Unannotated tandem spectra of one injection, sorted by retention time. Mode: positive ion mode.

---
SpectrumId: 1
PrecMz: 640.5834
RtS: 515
mz: [640.584, 605.546, 341.305, 339.289]
rel: [1055, 9999, 1800, 1618]

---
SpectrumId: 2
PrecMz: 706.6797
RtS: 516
mz: [706.676, 689.568, 648.624, 630.614, 601.516, 573.487, 545.455, 519.437, 491.411, 489.393, 463.377, 461.363, 437.362, 435.344, 411.342, 409.330, 407.315, 263.238, 59.063]
rel: [9999, 402, 170, 429, 1734, 701, 809, 334, 108, 149, 418, 193, 119, 788, 150, 2084, 1666, 132, 1373]

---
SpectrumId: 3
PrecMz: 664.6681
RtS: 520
mz: [664.668, 647.546, 646.637, 645.563, 629.549, 628.616, 608.400, 608.378, 606.633, 606.612, 552.349, 496.272, 495.280, 495.250, 411.040, 377.245, 297.299, 280.259, 279.289, 278.286, 266.284, 264.272, 59.063]
rel: [9999, 661, 1991, 181, 473, 188, 192, 119, 133, 163, 90, 156, 116, 128, 175, 187, 106, 80, 399, 279, 113, 97, 1420]

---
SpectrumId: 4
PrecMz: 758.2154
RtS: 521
mz: [758.219, 503.105, 429.088, 415.037, 369.117, 359.027, 355.071, 341.018, 326.968, 299.064, 295.106, 281.052, 267.002, 221.086, 207.032, 184.074, 149.046, 147.068]
rel: [9999, 1371, 781, 520, 76, 105, 511, 685, 177, 218, 119, 1405, 66, 388, 146, 1119, 68, 159]

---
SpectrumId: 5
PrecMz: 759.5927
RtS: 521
mz: [504.110, 503.108, 430.087, 429.088, 416.035, 371.054, 356.070, 355.069, 341.018, 282.053, 281.050, 185.077, 184.074]
rel: [1204, 543, 792, 700, 451, 676, 475, 475, 480, 816, 1326, 1455, 9999]

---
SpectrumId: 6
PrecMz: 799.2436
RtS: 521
mz: [799.244, 605.071, 587.059, 411.046, 217.018]
rel: [3164, 3335, 733, 9999, 5703]

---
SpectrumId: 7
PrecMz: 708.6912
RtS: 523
mz: [708.692, 706.436, 691.583, 691.553, 691.482, 673.566, 650.634, 632.620, 603.522, 575.492, 549.484, 548.498, 548.470, 547.479, 546.454, 521.452, 435.343, 434.343, 412.348, 411.334, 410.337, 409.326, 408.318, 387.348, 386.363, 384.320, 290.258, 59.063]
rel: [9999, 89, 170, 106, 576, 174, 456, 121, 812, 166, 283, 94, 110, 172, 183, 92, 182, 149, 218, 471, 314, 334, 316, 189, 110, 162, 106, 1220]

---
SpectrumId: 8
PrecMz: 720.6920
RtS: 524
mz: [720.693, 718.389, 718.345, 703.516, 685.601, 662.635, 644.630, 635.570, 635.527, 633.646, 579.573, 579.534, 264.269, 184.075, 59.063]
rel: [9999, 75, 75, 99, 132, 111, 601, 71, 240, 165, 81, 1667, 164, 236, 1173]

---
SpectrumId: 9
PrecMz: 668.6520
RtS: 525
mz: [668.648, 650.641, 632.630, 563.499, 507.443, 439.375, 409.328, 395.314, 383.311, 318.298, 300.291, 282.280, 264.268]
rel: [9999, 4609, 656, 720, 214, 251, 339, 364, 405, 278, 402, 494, 252]

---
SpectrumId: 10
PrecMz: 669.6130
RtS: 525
mz: [669.617, 651.643, 634.591, 633.634, 633.607, 624.625, 564.522, 564.493, 563.504, 440.378, 410.342, 409.339, 396.319, 384.314, 383.315, 369.394, 369.304, 301.305, 300.290, 283.291, 59.063]
rel: [9999, 3047, 134, 604, 134, 266, 127, 190, 206, 224, 337, 135, 252, 217, 157, 371, 205, 185, 231, 146, 1946]

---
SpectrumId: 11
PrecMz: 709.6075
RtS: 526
mz: [709.607, 700.935, 692.488, 649.517, 649.491, 495.427, 411.349, 323.219, 309.207, 195.037, 59.063]
rel: [9999, 657, 1634, 2741, 422, 553, 1258, 892, 437, 347, 1758]

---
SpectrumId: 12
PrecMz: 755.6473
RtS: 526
mz: [755.647, 695.516, 658.505, 635.486, 578.515, 572.453, 482.388, 453.348, 341.307, 339.288, 323.218, 295.188, 59.064]
rel: [9999, 2556, 176, 909, 702, 164, 453, 146, 254, 127, 371, 118, 875]

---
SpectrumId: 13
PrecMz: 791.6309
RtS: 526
mz: [791.623, 761.493, 733.562, 731.515, 606.543, 195.073, 195.036, 184.071, 59.064]
rel: [9999, 348, 768, 256, 465, 264, 3239, 970, 486]

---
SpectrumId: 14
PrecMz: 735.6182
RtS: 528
mz: [735.622, 700.414, 636.625, 628.269, 619.504, 618.625, 618.602, 605.115, 600.598, 576.506, 574.493, 462.359, 457.311, 440.352, 419.339, 282.277, 264.271, 250.254, 195.033, 184.074, 97.079, 59.063]
rel: [9999, 772, 552, 365, 544, 2420, 1592, 538, 357, 350, 175, 313, 312, 306, 299, 245, 1481, 115, 407, 1010, 144, 2004]

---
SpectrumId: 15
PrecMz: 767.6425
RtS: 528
mz: [767.646, 750.576, 732.665, 709.358, 708.495, 661.548, 661.513, 647.554, 582.536, 578.534, 578.512, 577.506, 494.377, 427.238, 185.080, 184.071, 59.063]
rel: [9999, 77, 457, 300, 450, 145, 72, 287, 136, 203, 203, 271, 251, 229, 115, 306, 625]

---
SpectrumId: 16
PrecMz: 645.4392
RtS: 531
mz: [645.441, 628.583, 610.576, 609.571, 608.570, 607.567, 344.313, 343.311, 342.309, 341.305]
rel: [1891, 570, 9999, 1185, 525, 615, 2240, 5248, 4436, 1933]

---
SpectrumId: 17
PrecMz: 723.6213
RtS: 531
mz: [723.620, 706.503, 663.520, 397.259, 379.253, 341.235, 323.226, 59.063]
rel: [9999, 994, 4262, 194, 371, 646, 2722, 2131]

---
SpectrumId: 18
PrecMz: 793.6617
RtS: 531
mz: [793.667, 775.557, 758.672, 735.575, 734.543, 733.571, 733.468, 731.575, 730.566, 705.503, 687.543, 648.561, 647.572, 647.549, 604.545, 604.518, 603.532, 521.453, 494.387, 493.385, 311.315, 195.036, 185.079, 184.069, 169.140, 168.997, 168.984, 59.063]
rel: [9999, 113, 373, 502, 367, 220, 220, 305, 110, 180, 249, 483, 517, 897, 144, 111, 166, 258, 1014, 542, 239, 296, 190, 420, 135, 159, 552, 817]

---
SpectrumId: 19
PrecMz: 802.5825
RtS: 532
mz: [802.590, 785.631, 785.572, 767.560, 573.483, 571.467, 493.424, 483.389, 427.251, 359.315, 341.305, 267.269, 184.072]
rel: [2161, 409, 1227, 477, 453, 426, 562, 1502, 9999, 7141, 5300, 876, 2184]

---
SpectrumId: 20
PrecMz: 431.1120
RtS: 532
mz: [431.106, 237.082, 195.036, 134.980, 116.968]
rel: [704, 9999, 7021, 500, 1664]

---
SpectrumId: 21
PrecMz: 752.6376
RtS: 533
mz: [752.635, 577.511, 549.486, 521.455, 493.422]
rel: [5258, 1313, 9999, 2060, 980]

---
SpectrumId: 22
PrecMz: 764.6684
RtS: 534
mz: [764.668, 747.609, 723.556, 723.523, 623.493, 607.552, 598.490, 581.492, 579.537, 575.510, 445.286, 445.270, 185.076, 184.070, 140.068, 100.113, 59.062]
rel: [9999, 190, 187, 125, 174, 515, 227, 168, 2707, 223, 147, 196, 126, 403, 220, 2049, 113]

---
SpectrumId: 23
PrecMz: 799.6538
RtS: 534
mz: [799.654, 781.655, 739.518, 721.515, 679.504, 642.603, 609.551, 608.580, 607.584, 607.551, 607.534, 606.067, 605.074, 605.049, 412.047, 411.046, 217.018, 184.073, 174.132, 59.072, 59.062]
rel: [9999, 184, 1089, 133, 129, 125, 162, 162, 365, 162, 122, 121, 324, 81, 501, 1164, 721, 1240, 130, 101, 415]

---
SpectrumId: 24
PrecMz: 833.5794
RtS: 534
mz: [816.682, 816.662, 590.481, 562.451, 560.423, 195.035, 116.969]
rel: [669, 1003, 569, 555, 1108, 9999, 576]

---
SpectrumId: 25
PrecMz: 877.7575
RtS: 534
mz: [860.692, 817.552, 647.572, 604.529, 578.534, 577.521, 253.089, 195.035, 184.070, 59.066]
rel: [914, 445, 793, 1213, 624, 749, 9999, 2135, 1777, 921]

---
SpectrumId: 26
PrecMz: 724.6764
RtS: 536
mz: [722.361, 707.507, 682.538, 664.525, 663.513, 342.240, 341.242, 324.229, 323.226, 100.113, 83.088, 59.063]
rel: [599, 929, 473, 7508, 467, 659, 661, 2652, 3700, 9999, 617, 3375]

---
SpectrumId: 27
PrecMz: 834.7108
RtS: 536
mz: [834.717, 817.687, 617.514, 591.494, 589.480, 577.509, 575.500, 563.464, 561.451, 547.473, 537.452, 535.435, 521.456, 519.436, 279.232, 195.035]
rel: [9999, 1070, 486, 992, 2627, 178, 363, 3979, 1032, 1799, 753, 1240, 2636, 282, 192, 266]

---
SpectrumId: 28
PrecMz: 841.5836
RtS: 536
mz: [841.581, 647.557, 217.017]
rel: [8730, 9999, 6230]

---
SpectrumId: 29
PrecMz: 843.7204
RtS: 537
mz: [843.724, 825.719, 785.586, 649.560, 648.563, 647.556, 218.021, 217.018, 184.073]
rel: [9999, 170, 134, 952, 325, 133, 170, 615, 2159]

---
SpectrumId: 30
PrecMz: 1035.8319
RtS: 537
mz: [1035.843, 1018.878, 1018.816, 841.702, 841.586, 841.559, 750.541, 722.510, 647.552, 639.583, 639.558, 611.560, 611.536, 411.045, 310.311, 282.279, 217.017]
rel: [2983, 557, 9999, 594, 943, 506, 1311, 607, 957, 502, 1020, 871, 3327, 7509, 8559, 2032, 4255]

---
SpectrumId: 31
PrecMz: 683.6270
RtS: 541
mz: [683.623, 578.521, 577.517, 524.476, 410.334, 409.332, 384.319, 383.316, 59.063]
rel: [9999, 1313, 160, 512, 1288, 804, 524, 416, 3679]

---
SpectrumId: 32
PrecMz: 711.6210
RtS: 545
mz: [711.620, 653.696, 653.656, 635.642, 606.571, 606.538, 580.523, 552.495, 550.501, 438.362, 437.350, 413.336, 411.340, 60.067, 59.062]
rel: [9999, 160, 213, 105, 154, 205, 298, 171, 147, 327, 218, 127, 127, 194, 2507]

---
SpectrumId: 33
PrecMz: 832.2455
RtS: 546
mz: [815.675, 815.217, 596.596, 577.116, 535.432, 521.455, 520.463, 503.106, 429.095, 429.080, 415.036, 355.070, 341.019, 281.052, 267.002, 221.084, 207.034, 184.074]
rel: [496, 819, 995, 577, 417, 412, 457, 1333, 664, 1051, 1339, 9999, 1430, 2900, 786, 1335, 490, 1132]

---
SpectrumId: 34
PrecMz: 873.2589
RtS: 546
mz: [873.266, 843.087, 813.468, 575.502, 561.492, 195.039, 184.074, 59.063]
rel: [9999, 51, 83, 93, 55, 267, 532, 547]

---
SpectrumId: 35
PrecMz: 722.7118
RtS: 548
mz: [722.708, 705.497, 704.693, 664.660, 663.516, 646.647, 607.566, 589.516, 575.510, 561.490, 549.487, 547.475, 535.468, 533.457, 521.457, 479.408, 477.394, 465.393, 463.380, 451.377, 449.363, 439.376, 437.362, 425.360, 423.345, 369.346, 264.268, 59.063]
rel: [9999, 413, 328, 110, 107, 495, 112, 220, 123, 1711, 279, 507, 295, 162, 497, 285, 360, 367, 600, 1157, 492, 188, 662, 736, 534, 113, 123, 1034]

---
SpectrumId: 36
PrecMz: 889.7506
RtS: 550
mz: [889.757, 872.758, 872.738, 854.729, 836.721, 831.712, 831.680, 804.558, 804.539, 618.519, 615.498, 602.527, 601.520, 600.502, 599.513, 598.487, 597.481, 591.484, 590.478, 576.495, 575.497, 574.485, 573.482, 550.488, 549.485, 196.038, 195.035, 59.062]
rel: [9999, 156, 319, 1853, 247, 251, 171, 109, 157, 112, 216, 314, 244, 274, 188, 186, 131, 110, 289, 273, 339, 281, 246, 465, 421, 129, 191, 235]

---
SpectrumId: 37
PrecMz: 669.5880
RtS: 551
mz: [669.598, 634.599, 634.570, 522.466, 403.295, 370.350, 370.321, 369.351, 329.238, 279.092, 59.064]
rel: [9999, 324, 486, 441, 388, 248, 124, 495, 642, 215, 1847]

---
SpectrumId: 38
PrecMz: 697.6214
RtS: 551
mz: [697.625, 679.681, 662.592, 592.546, 592.524, 582.547, 580.547, 538.478, 537.494, 496.455, 495.452, 467.413, 424.344, 423.356, 383.336, 383.305, 382.325, 381.319, 339.287, 201.145, 59.063]
rel: [9999, 505, 187, 413, 59, 1077, 88, 169, 112, 162, 162, 105, 349, 474, 95, 95, 95, 189, 268, 103, 1044]

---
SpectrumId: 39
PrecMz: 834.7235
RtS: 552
mz: [834.714, 817.713, 817.693, 817.665, 775.568, 715.463, 689.557, 651.535, 629.533, 603.530, 601.502, 589.462, 577.516, 575.500, 573.487, 563.467, 561.451, 551.505, 549.488, 547.470, 537.484, 535.443, 535.424, 523.471, 521.455, 519.437, 195.039, 184.073]
rel: [9999, 123, 793, 137, 187, 231, 126, 196, 120, 266, 211, 302, 967, 1837, 298, 908, 1716, 450, 854, 1302, 133, 306, 325, 395, 1052, 393, 196, 435]

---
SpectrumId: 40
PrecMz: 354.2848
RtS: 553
mz: [354.283, 336.175, 319.259, 294.012, 233.989, 232.983, 175.132, 163.130, 119.070, 103.077, 101.096, 87.045, 59.052]
rel: [9999, 440, 536, 1132, 826, 268, 3564, 537, 459, 5209, 526, 336, 933]

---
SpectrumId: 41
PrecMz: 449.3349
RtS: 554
mz: [449.332, 329.034, 255.111, 255.009, 254.094, 197.039, 195.035, 134.974, 59.063]
rel: [9975, 1039, 915, 1219, 2130, 1742, 2934, 665, 9999]

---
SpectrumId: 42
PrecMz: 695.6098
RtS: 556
mz: [695.604, 640.628, 580.538, 360.354]
rel: [2070, 2242, 9999, 1017]

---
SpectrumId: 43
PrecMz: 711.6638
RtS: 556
mz: [606.553, 578.521, 577.517, 550.490, 549.486, 524.473, 522.459, 466.397, 465.392, 440.381, 439.378, 438.365, 437.362, 412.350, 411.345, 410.333]
rel: [543, 2571, 467, 9999, 2447, 623, 433, 1317, 495, 3488, 2145, 5553, 3426, 1819, 1446, 424]

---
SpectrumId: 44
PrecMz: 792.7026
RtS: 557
mz: [792.695, 775.622, 774.715, 756.597, 732.567, 732.543, 696.573, 648.520, 648.484, 603.519, 577.511, 575.514, 536.384, 533.468, 533.438, 509.349, 493.385, 488.374, 487.375, 337.242, 195.038, 184.072, 100.112, 83.087]
rel: [9999, 138, 108, 357, 82, 247, 360, 70, 70, 258, 77, 119, 128, 96, 121, 75, 206, 128, 67, 169, 163, 112, 1292, 153]

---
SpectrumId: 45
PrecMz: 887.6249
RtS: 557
mz: [887.625, 870.735, 614.485, 600.505, 590.485, 566.487, 549.486, 195.036, 116.968]
rel: [6664, 633, 695, 544, 412, 618, 662, 9999, 560]

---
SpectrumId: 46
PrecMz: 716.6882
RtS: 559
mz: [716.689, 59.063]
rel: [9999, 3930]

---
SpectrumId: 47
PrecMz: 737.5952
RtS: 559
mz: [576.506, 575.503, 550.491, 549.487, 492.413, 466.397, 465.394, 464.382, 463.378, 440.382, 439.378, 438.366, 437.362]
rel: [9999, 2502, 1406, 438, 452, 1807, 1073, 4369, 2493, 3267, 2332, 1194, 858]

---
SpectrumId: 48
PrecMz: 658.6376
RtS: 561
mz: [658.642, 641.588, 640.625, 369.351, 360.353]
rel: [4475, 707, 9999, 8788, 1561]

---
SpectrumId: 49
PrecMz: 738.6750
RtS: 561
mz: [680.623, 579.521, 577.509, 576.504, 575.499, 551.492, 550.492, 549.488, 523.459, 522.460, 493.414, 492.410, 467.397, 466.395, 465.384, 464.380, 463.375, 441.383, 440.381, 439.374, 438.365, 437.361]
rel: [448, 416, 9999, 4396, 974, 2519, 1569, 455, 546, 471, 616, 448, 1447, 1592, 4653, 4458, 1308, 2673, 3291, 1927, 1114, 513]

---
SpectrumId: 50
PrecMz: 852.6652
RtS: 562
mz: [767.612, 748.498, 658.643, 607.484, 579.527, 579.482, 577.527, 577.489, 563.503, 561.484, 551.502, 549.472, 195.036, 184.075, 116.969]
rel: [3797, 477, 909, 469, 436, 782, 762, 419, 822, 837, 712, 437, 9999, 729, 465]

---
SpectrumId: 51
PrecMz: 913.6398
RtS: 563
mz: [913.648, 896.743, 592.500, 591.496, 576.500, 195.037, 116.968]
rel: [8900, 776, 663, 433, 514, 9999, 428]

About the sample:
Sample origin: Homo sapiens
Material: fasted plasma
Clinical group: bipolar disorder (type I)
Method: positive mode QTOF
Project: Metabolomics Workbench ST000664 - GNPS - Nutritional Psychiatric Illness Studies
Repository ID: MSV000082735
